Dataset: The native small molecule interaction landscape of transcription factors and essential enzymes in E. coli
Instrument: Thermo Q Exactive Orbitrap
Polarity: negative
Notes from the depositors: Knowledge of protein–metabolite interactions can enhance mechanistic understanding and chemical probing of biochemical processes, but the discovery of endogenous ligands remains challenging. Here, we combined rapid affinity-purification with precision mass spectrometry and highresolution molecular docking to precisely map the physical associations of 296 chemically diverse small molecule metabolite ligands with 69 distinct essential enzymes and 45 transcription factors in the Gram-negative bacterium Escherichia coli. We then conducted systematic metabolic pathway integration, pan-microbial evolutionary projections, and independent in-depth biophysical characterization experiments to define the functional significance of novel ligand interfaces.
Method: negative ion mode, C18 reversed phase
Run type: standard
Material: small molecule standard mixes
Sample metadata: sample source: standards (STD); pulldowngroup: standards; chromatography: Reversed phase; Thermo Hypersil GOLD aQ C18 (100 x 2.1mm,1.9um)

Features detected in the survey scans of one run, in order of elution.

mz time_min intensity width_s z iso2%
230.012 1.31 9.0e3 46 - -
322.923 1.31 6.6e3 6 - -
260.902 1.33 9.0e3 39 - -
404.840 1.33 7.4e3 32 - -
446.835 1.33 7.2e3 28 - -
314.917 1.33 4.9e3 28 - -
366.929 1.33 4.7e3 18 - -
286.954 1.35 8.2e3 26 - -
198.931 1.35 8.0e3 32 - -
274.061 1.35 6.4e3 8 - -
244.036 1.35 4.9e3 14 - -
231.950 1.35 3.8e3 8 - -
358.107 1.37 1.8e4 36 - -
254.906 1.37 5.3e3 27 - -
214.948 1.37 4.7e3 22 - -
369.872 1.37 4.3e3 6 - -
162.967 1.37 4.3e3 14 - -
441.056 1.38 1.5e4 34 - -
255.033 1.38 1.3e4 72 - -
224.971 1.38 1.0e4 24 - -
328.898 1.38 9.4e3 33 - -
212.900 1.38 5.7e3 30 - -
387.868 1.38 4.4e3 20 - -
168.862 1.38 4.3e3 8 - -
248.975 1.40 7.6e3 10 - -
171.983 1.42 7.6e3 38 - -
282.084 1.42 5.6e3 10 - -
229.108 1.42 4.4e3 6 - -
243.008 1.42 4.3e3 10 - -
354.930 1.42 3.9e3 12 - -
219.845 1.44 9.6e4 62 - -
221.842 1.44 6.5e4 64 - -
246.881 1.44 9.4e3 34 - -
257.910 1.44 5.8e3 29 - -
256.822 1.44 5.0e3 21 - -
384.864 1.44 4.2e3 9 - -
280.904 1.44 4.1e3 8 - -
271.065 1.44 3.4e3 10 - -
214.987 1.46 3.0e4 23 - -
380.878 1.46 1.5e4 35 - -
222.924 1.46 7.1e3 31 - -
300.895 1.46 6.0e3 22 - -
155.946 1.46 5.5e3 32 - -
273.029 1.46 4.9e3 12 - -
266.089 1.48 1.5e4 46 - -
401.966 1.48 1.3e4 18 - -
344.945 1.48 7.9e3 21 - -
201.007 1.48 7.7e3 18 - -
246.886 1.48 7.4e3 33 - -
321.991 1.48 6.3e3 16 - -
434.219 1.48 5.4e3 29 - -
258.052 1.48 5.3e3 16 - -
330.894 1.48 4.9e3 13 - -
168.903 1.48 4.5e3 12 - -
158.978 1.50 8.8e4 6 - -
272.009 1.50 6.9e4 21 1 -
229.003 1.50 5.4e4 25 - -
170.045 1.50 2.1e4 28 - -
261.980 1.50 1.8e4 19 - -
364.900 1.50 9.1e3 34 - -
242.929 1.50 6.2e3 29 - -
280.896 1.50 5.1e3 12 - -
289.024 1.50 5.0e3 19 - -
263.938 1.50 4.2e3 9 - -
325.863 1.50 4.1e3 16 - -
241.181 1.50 3.8e3 16 - -
256.031 1.51 1.1e4 19 - -
260.975 1.51 1.1e4 11 - -
220.929 1.51 6.7e3 26 - -
306.848 1.51 6.1e3 28 - -
210.904 1.51 6.0e3 30 - -
213.008 1.51 5.2e3 17 - -
374.846 1.51 5.0e3 12 - -
287.982 1.53 6.8e3 20 - -
402.006 1.53 6.2e3 10 - -
204.958 1.53 6.1e3 14 - -
284.857 1.53 6.0e3 9 - -
374.933 1.53 5.5e3 7 - -
200.929 1.53 5.0e3 14 - -
316.950 1.53 4.5e3 7 - -
209.833 1.53 4.2e3 6 - -
164.034 1.55 2.1e4 28 - -
376.840 1.55 1.1e4 37 - -
208.015 1.55 7.7e3 24 - -
228.871 1.55 7.7e3 29 - -
330.839 1.55 7.1e3 33 - -
166.050 1.55 6.9e3 29 - -
342.983 1.55 5.3e3 11 - -
232.946 1.57 6.7e3 27 - -
194.027 1.59 1.4e4 16 - -
241.082 1.59 1.3e4 24 - -
358.961 1.59 1.1e4 21 - -
200.880 1.59 5.8e3 26 - -
370.848 1.59 5.5e3 11 - -
244.163 1.59 4.9e3 21 - -
358.889 1.59 4.7e3 11 - -
369.872 1.59 4.7e3 7 - -
269.249 1.59 4.6e3 14 - -
209.008 1.59 4.1e3 11 - -
282.892 1.61 5.5e3 12 - -
